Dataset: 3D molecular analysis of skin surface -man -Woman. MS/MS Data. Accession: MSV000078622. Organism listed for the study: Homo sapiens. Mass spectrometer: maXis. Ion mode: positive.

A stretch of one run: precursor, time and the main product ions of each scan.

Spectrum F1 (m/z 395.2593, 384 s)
over 60% at m/z 127.9316	205.0904	232.9184	259.0842	280.9642	297.1505	311.2713	331.2267	339.1647	348.2728	357.0690	369.0954	377.3062	393.0393	393.2093	393.2405	393.3274.
25 to 60% at m/z 221.1574	346.8891	365.2293	371.0170.
5 to 25% at m/z 141.9884.

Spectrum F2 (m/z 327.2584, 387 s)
over 60% at m/z 285.2751.
25 to 60% at m/z 132.9926	133.1120	161.0971	167.1768	191.1060	199.0457	213.9841	216.2049	238.8528	260.2285	266.1131	267.2666	270.3169	286.2752	286.8647	292.8405	300.0589	322.8528	325.3173.
5 to 25% at m/z 143.1857	198.9053	198.9586	259.0678	285.1451	289.1373.

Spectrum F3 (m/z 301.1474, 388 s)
over 60% at m/z 163.1517	169.2154	220.8049	234.0886	238.2288	239.0649	257.2422	258.2455	260.9640	295.2151	298.3484	299.1895.
25 to 60% at m/z 103.0230	110.0272	129.1247	194.1354	197.8179	211.9629	252.9835	267.9957	268.9901	283.0488	299.2734.
5 to 25% at m/z 282.2593	299.3457.

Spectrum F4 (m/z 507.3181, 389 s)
over 60% at m/z 121.1000	172.8690	277.0219	395.2825	404.7981	411.2733	429.3151	442.3755	504.1623	504.3303.
25 to 60% at m/z 211.1178	227.1418	233.2308	259.2343	265.1789	315.8017	320.9213	325.1377	355.0708	359.7769	371.8484	407.3282	419.1066	419.1880	430.3127	440.1643	466.1829	505.3156.

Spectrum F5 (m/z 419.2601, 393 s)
over 60% at m/z 419.2664.
25 to 60% at m/z 175.0394	226.9468	283.2625	284.2686	298.2827	312.3281	357.0005	375.0900	376.8995	400.3464	403.0424	416.2476	416.7633	417.3767.
5 to 25% at m/z 111.0837	165.0558	260.8803	286.2783	289.2555	289.3130	302.9055	351.1894	393.0818	398.3026	416.3620	416.4262	417.2336.

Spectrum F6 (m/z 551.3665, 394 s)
over 60% at m/z 95.8746	105.0953	135.0033	142.0686	202.9072	243.1183	265.9570	285.6894	298.8981	312.0714	325.9309	349.1377	448.8986	465.2526	466.2771	469.1172	508.4916	526.9999	541.4501.
25 to 60% at m/z 127.0371	156.0705	215.0884	303.1375	317.1502	417.0232	492.0429	518.9910	548.3477.

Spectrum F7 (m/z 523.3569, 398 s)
over 60% at m/z 490.8153	521.1702.
25 to 60% at m/z 199.1301	219.1054	227.1241	228.1298	244.0256	300.9319	303.1901	343.6979	393.1653	413.1848	439.2469	439.7559	445.2517	463.2023	465.0199	478.8783	490.3151	498.5144	498.7846	501.5169	505.3252	505.3700	520.7659	520.8452	521.3003	521.3973.

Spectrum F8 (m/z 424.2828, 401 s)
over 60% at m/z 133.0924	188.1030	203.0802	238.0353	310.0571	329.6959	340.1999	422.2729.
25 to 60% at m/z 160.9253	163.0780	171.1102	173.0836	221.1362	240.2354	288.9138	294.9894	301.2693	303.1377	320.8464	329.1866	337.1405	356.1927	383.1759	386.2083	413.2853	413.7749	416.1827	421.3499.

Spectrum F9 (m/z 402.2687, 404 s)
over 60% at m/z 135.0058	137.1365	155.9738	158.9977	205.1271	243.1496	260.0456	268.8695	283.9133	313.0955	342.1574	342.9124	359.9394	372.2133	391.3522	391.7774	399.3096	399.7538	399.9050	400.3209	400.4463.
25 to 60% at m/z 243.0690	285.8781	361.0993	363.1858	382.0863	391.2813	393.4728.

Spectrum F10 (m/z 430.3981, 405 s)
over 60% at m/z 311.2948.
25 to 60% at m/z 312.2957	421.8123.
5 to 25% at m/z 95.0893	120.1059	132.8850	173.1310	223.2365	226.9622	230.9123	231.1633	270.0915	274.1353	313.2992	333.3012	337.9527	361.2774	366.9462	369.1871	388.2137	391.1033	392.1088	400.0964	411.3749	415.2462	415.4287	426.9897	428.3641.

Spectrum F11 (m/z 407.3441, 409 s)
over 60% at m/z 133.0875	239.1476.
25 to 60% at m/z 151.0997	172.9950	177.1125	221.1396	240.1589	246.0129	258.2550	271.9753	277.9240	290.2893	301.2728	334.1811	405.2352.
5 to 25% at m/z 113.1297	127.1541	169.1925	213.2196	257.2396	287.9176	363.3191	366.2035	368.1939	391.2938	391.3725.

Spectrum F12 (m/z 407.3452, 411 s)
over 60% at m/z 109.1018	133.0872	136.0089	177.0065	239.0223	257.2523	270.9883	310.3627	387.0073.
25 to 60% at m/z 115.0424	136.9178	172.0906	215.8776	221.1455	253.1264	254.8833	318.9039	340.4044	342.2720	344.1963	353.3974	363.3038	364.3172	365.1760	404.9149.
5 to 25% at m/z 161.2059.

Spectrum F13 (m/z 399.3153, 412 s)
over 60% at m/z 217.0721	281.2411	327.8097	369.2522	370.9059	383.1768.
25 to 60% at m/z 127.0352	224.1532	308.9376	381.7642	391.3410	397.1528	397.1884	397.3114.
5 to 25% at m/z 112.0002	172.1585	205.9062	323.2467	327.7557	337.2144	353.1918.

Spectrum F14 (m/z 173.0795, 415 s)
over 60% at m/z 173.0783.
5 to 25% at m/z 126.9612	138.1218	138.9509	145.0994	164.9743	171.0662.

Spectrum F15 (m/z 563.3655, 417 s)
over 60% at m/z 322.0956	413.9173	487.3594	512.2913	514.8256	525.3417	549.9996	550.3309	550.8165	561.3929.
25 to 60% at m/z 158.9652	179.1360	203.0607	224.9552	358.2581	362.9283	373.2624	430.9873	472.2913	475.8569	507.1834	513.4675	538.6259	539.0047	546.3052	548.3675	552.3400	561.3035.

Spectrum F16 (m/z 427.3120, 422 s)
over 60% at m/z 164.9511	315.2999	329.1652	374.1044	383.9517	387.7509.
25 to 60% at m/z 92.0253	285.2594	350.4183	378.3499	396.3951	408.3612	425.1943	425.3051.
5 to 25% at m/z 75.0725	329.2266	394.6895	409.9954	416.2358.

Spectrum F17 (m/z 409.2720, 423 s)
over 60% at m/z 409.2661.
5 to 25% at m/z 142.9358	292.0306	310.2151	314.2726	319.1377	321.8097	337.2979	339.2595	347.0962	350.1799	362.8863	365.1489	367.2089	400.7490	407.1799	407.2160	407.2829.
up to 5% at m/z 119.9096	339.2330	377.2221	406.6902.

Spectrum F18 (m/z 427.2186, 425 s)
over 60% at m/z 93.0744	385.1734.
25 to 60% at m/z 142.9431	183.0884	237.1003	295.9373	296.3311	342.1982	343.9046	364.9174	389.9289	412.3158	419.3680	424.2761	425.2932.
5 to 25% at m/z 164.8095	333.9264	415.8364.

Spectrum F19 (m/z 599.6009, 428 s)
over 60% at m/z 581.5828	581.9592	582.5920.
25 to 60% at m/z 298.1629	321.2961	369.9328	378.3424	399.2330	535.3289	539.3464	549.3136	558.4688	576.1893	580.7598	582.3357	583.0926	591.2895	596.3563	597.3355	597.4120	597.5935	597.8493	598.0342.

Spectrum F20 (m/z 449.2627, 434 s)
over 60% at m/z 369.2965.
5 to 25% at m/z 107.9643	135.0820	193.1242	206.9320	226.9258	264.2400	267.1689	326.9305	338.2045	343.7121	366.1760	370.3035	372.6699	379.9110	383.2732	421.1335	446.7470	447.2728	447.3487	449.2568.

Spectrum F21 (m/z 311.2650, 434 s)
over 60% at m/z 86.0774	135.0011	151.1532	183.0046	201.8627	240.7847	251.1322	251.2362	255.0956	257.8009	277.2471	303.1273	309.1294.
25 to 60% at m/z 80.8911.
5 to 25% at m/z 245.9000.

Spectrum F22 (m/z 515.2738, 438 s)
over 60% at m/z 483.3223	512.3181.
25 to 60% at m/z 125.9403	210.1122	217.9103	217.9543	287.0760	327.1383	360.8939	399.2512	418.2299	435.3213	438.2364	439.2492	450.3659	464.2630	464.6790	469.1161	471.5586	482.3064	512.8251	513.3660.
5 to 25% at m/z 483.0219	483.7437	489.6920	513.3344.

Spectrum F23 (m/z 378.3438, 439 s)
over 60% at m/z 102.0734	235.9970	263.7699	294.9093	296.8843	308.9808	313.1993	328.9792	356.2323	376.3802.
25 to 60% at m/z 177.1059	345.0730	370.8840	376.2683.
5 to 25% at m/z 218.2742.

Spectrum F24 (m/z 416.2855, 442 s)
over 60% at m/z 155.1014	276.9965	307.1750	365.7277	378.3389	405.1311	405.7802.
25 to 60% at m/z 113.9851	149.1064	241.2523	287.1453	313.2070	314.1993	318.1798	329.3140	353.3190	359.2609	369.2332	388.3903	397.2082	400.3194	413.2501	413.7723	414.2627	414.7679.

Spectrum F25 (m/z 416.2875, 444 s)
over 60% at m/z 132.9846	150.0189	163.8093	295.1895	295.2672	301.7614	319.3058	331.2141	331.9950	341.1943	353.2516	373.2509	405.7761	413.3183	414.2735.
25 to 60% at m/z 137.0165	155.9698	245.0625	275.1614	296.1945	349.2056	387.2499	397.3191	398.2080	412.3560	414.2006	414.3181.

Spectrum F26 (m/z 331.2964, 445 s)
over 60% at m/z 239.2337	313.2737	314.2856.
25 to 60% at m/z 94.0782	96.0882	148.0876	162.9064	182.1105	215.1363	218.9618	272.0674	272.8721	289.1989	290.2149	309.2386	312.1954.
5 to 25% at m/z 164.9956	191.0025	241.7995	289.1617	290.8967.
up to 5% at m/z 81.8669	174.9036.

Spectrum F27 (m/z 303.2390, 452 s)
over 60% at m/z 301.1228.
25 to 60% at m/z 109.0995	197.9591	231.1279	238.0857	243.0887	259.2519	301.1605	301.2122.
5 to 25% at m/z 213.2727	258.9472.

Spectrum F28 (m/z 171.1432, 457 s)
over 60% at m/z 171.1395.
25 to 60% at m/z 148.9787	152.0619.
5 to 25% at m/z 153.1238	154.9042	154.9711.

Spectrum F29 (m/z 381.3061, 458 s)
over 60% at m/z 115.0548	129.8468	208.9604	209.9655	226.9465	240.0531	296.9402	324.2086	332.2366	334.8713	353.7142	379.2747.
25 to 60% at m/z 227.2284	282.1986	376.8952	379.3251.
5 to 25% at m/z 105.8799	125.9807.

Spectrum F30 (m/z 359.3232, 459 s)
over 60% at m/z 267.2665	341.3078.
25 to 60% at m/z 151.0746	189.8368	214.0796	219.1695	230.0082	232.0831	286.2744	303.1440	342.3313	343.2837	357.1917.
5 to 25% at m/z 220.0984.

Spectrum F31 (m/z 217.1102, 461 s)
over 60% at m/z 104.9850	114.9545	121.8761	136.0757	149.0175	165.0504	175.0891.
5 to 25% at m/z 101.1090.

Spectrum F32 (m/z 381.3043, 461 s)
over 60% at m/z 243.9408	270.3292	292.8635	348.2008	376.6594.
25 to 60% at m/z 316.8450	344.1986	379.2551.
5 to 25% at m/z 303.8355	377.4051	379.6582.

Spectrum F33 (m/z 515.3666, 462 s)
over 60% at m/z 76.9372	219.2049	243.1336	304.1601	325.8013	332.1967	360.2444	378.3413	436.3312	447.9079	476.0377	476.9411	480.3716	490.2916	507.5492	513.3006	513.3439.
25 to 60% at m/z 205.0440	251.1349	298.1586	370.7359	457.9612	469.7375	473.2675	499.3965	513.3493.

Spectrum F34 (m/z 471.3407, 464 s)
over 60% at m/z 245.1451	257.9411	270.9742	280.9665	291.8939	309.1043	310.6981	361.1854	390.3127	429.4629	433.3229	451.3296	452.5056	469.2329	469.3309	469.3709.
25 to 60% at m/z 164.2130	226.9944	251.0687	354.1184	390.7020	434.9232	437.3709	453.9416	456.3274.
5 to 25% at m/z 308.2617	467.9149.

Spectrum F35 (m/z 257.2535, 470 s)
over 60% at m/z 95.0892	103.0784	121.1035	125.1047	153.1339	163.1518	177.1651	187.0593	188.9062	192.9838.
25 to 60% at m/z 131.1040	196.1702	214.1150	219.2201	255.1848.
5 to 25% at m/z 137.1319.

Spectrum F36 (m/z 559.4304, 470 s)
over 60% at m/z 301.2117.
5 to 25% at m/z 133.0890	149.1345	157.8106	158.0156	177.1069	233.1185	266.1390	273.9407	298.0665	301.1767	302.2158	304.3586	333.2245	342.0065	357.1399	369.8522	395.9317	414.9822	457.0598	458.6778	460.9990	480.5034	491.3418	525.0107	547.3050	553.4890	557.3695.

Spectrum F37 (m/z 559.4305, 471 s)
over 60% at m/z 177.1120	209.1189	210.1160	221.1355	226.9498	262.8639	265.1561	288.9245	301.2122	305.1677	336.9468	344.7643	357.1171	362.8632	407.1835	468.8200	481.6596	493.1205	512.1597	526.8173	533.7776	541.2048	551.8787	552.8113	556.3343	556.8093	557.0018	557.3004.

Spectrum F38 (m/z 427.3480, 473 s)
over 60% at m/z 226.9436	233.0817	249.2216	249.9666	331.2148	349.1003	358.1517	385.2701	425.1362	425.3495.
25 to 60% at m/z 166.0798	202.0407	212.0959	251.7883	257.8774	312.8767	321.0956	361.9651	384.3216	385.1490	385.2232	396.3430	415.7481	424.9516	425.0418	425.2924	425.3824.

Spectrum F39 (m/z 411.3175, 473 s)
over 60% at m/z 299.1595.
25 to 60% at m/z 97.0628	203.1793	221.2248	223.9530	267.0028	291.2112	294.9105	301.1452	339.2108	344.0772	363.3027	371.2267	408.7708	409.2255.
5 to 25% at m/z 215.9354.

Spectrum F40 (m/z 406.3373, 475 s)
over 60% at m/z 107.9561	195.1200	258.1589.
25 to 60% at m/z 98.9163	142.0189	215.1936	250.1776	261.2372	265.1886	270.9763	271.9910	292.1902	299.2975	301.0488	305.2477	338.1972	360.3054	361.3259	373.6886	391.1866	399.2007.
5 to 25% at m/z 133.0775.

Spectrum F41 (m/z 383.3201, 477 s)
over 60% at m/z 339.3392	381.2955.
25 to 60% at m/z 111.0419	124.9001	159.9651	173.0785	176.9851	184.9670	193.0475	231.0905	241.1957	252.0951	268.2109	270.7980	296.2041	317.9271	322.1560	330.2202	338.3324	349.3501	359.2226	381.3400.
5 to 25% at m/z 278.7502	314.9997	341.8594	346.3885	381.6975.

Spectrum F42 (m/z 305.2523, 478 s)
over 60% at m/z 181.0799	221.1068	283.8664	285.1216.
25 to 60% at m/z 302.2967.

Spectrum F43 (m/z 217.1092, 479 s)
over 60% at m/z 217.1056.
5 to 25% at m/z 102.0921	119.0050	135.1123.
up to 5% at m/z 198.2494.

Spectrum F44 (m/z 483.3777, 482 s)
over 60% at m/z 323.2177	481.2631	481.3153	481.3633	481.8110.
25 to 60% at m/z 126.8647	270.9782	278.1991	313.2717	334.2680	341.2379	347.1482	349.2981	359.2528	373.0815	381.3051	382.2965	413.0916	418.9684	430.2644	443.2679	444.2780	447.2944	449.7808	452.3291	465.2592	473.2211	481.3939.

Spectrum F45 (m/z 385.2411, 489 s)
over 60% at m/z 86.0057	92.9689	383.1808	383.2801.
25 to 60% at m/z 118.0822	133.1008	184.8807	210.0615	247.0284	281.1111	284.8198	297.8816	315.2299	347.1821	361.3042	367.3392	373.1512	381.2396	383.1457	383.3342.
5 to 25% at m/z 200.9398.

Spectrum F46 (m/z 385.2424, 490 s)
over 60% at m/z 138.9041	287.1317	331.6725	383.2581	383.2850	383.3229.
25 to 60% at m/z 127.0779	180.8474	181.0160	184.8889	259.7896	303.3153	317.1902	336.8676	348.0207	349.0571	351.4106	366.3904	368.1445	368.3412	369.1187	375.9318	380.6960	382.0794	382.2973	383.1965.

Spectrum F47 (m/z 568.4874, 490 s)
over 60% at m/z 362.9288	551.4506.
25 to 60% at m/z 133.0868	159.1160	177.1128	195.1186	199.1444	226.9565	240.9954	278.0105	294.9424	327.2030	359.2648	367.1296	376.1363	406.8797	439.2768	445.2902	456.9546	507.4440	524.7750	533.4117	552.4483	553.4543	556.2759	565.4036	566.9850	568.4789.

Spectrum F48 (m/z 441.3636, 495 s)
over 60% at m/z 130.8335	185.0407	268.9978	321.8180	333.1459	341.0186	358.7526	367.0730	375.2805	383.7776	384.1949	403.6916	437.5151	438.2854.
25 to 60% at m/z 135.0040	201.1687	262.1848	282.2036	306.3452	329.0329	334.1091	344.7215	384.2807	387.7993	397.3400	412.2683	426.3425	439.2399.

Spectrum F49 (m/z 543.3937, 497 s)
over 60% at m/z 543.3922.
25 to 60% at m/z 523.9970.
5 to 25% at m/z 132.0997	216.0476	226.9538	258.7133	265.9809	270.2753	270.9769	283.9176	338.9565	391.1410	401.2723	408.7487	409.9403	457.1806	465.0898	507.3145	509.3244	509.9982	513.4868	524.3420	524.6789	525.0034	528.8631	540.8276	540.8782	541.3275.

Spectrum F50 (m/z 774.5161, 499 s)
over 60% at m/z 190.9058	743.0168	759.2078	763.0450	771.4752	771.5167	772.4883.
25 to 60% at m/z 227.9469	382.0602	413.2787	455.8921	508.9470	533.2649	580.6556	630.5879	708.4772	708.9542	709.4913	710.2779	718.7829	730.7233	730.9761	738.4263	738.4605	758.9666	771.6935	772.8050	772.9353.

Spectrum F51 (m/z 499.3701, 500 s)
over 60% at m/z 158.9632	226.9502	480.2989.
25 to 60% at m/z 239.0844	239.1121	268.9586	285.1730	294.0004	297.1649	305.9448	318.0950	329.2386	362.9190	389.1720	431.2694	435.2165	453.3427	459.2977	479.2979	479.9839	480.5228	495.8397	496.3360	496.7972	496.8327	497.2763	497.3917.
5 to 25% at m/z 497.3251.
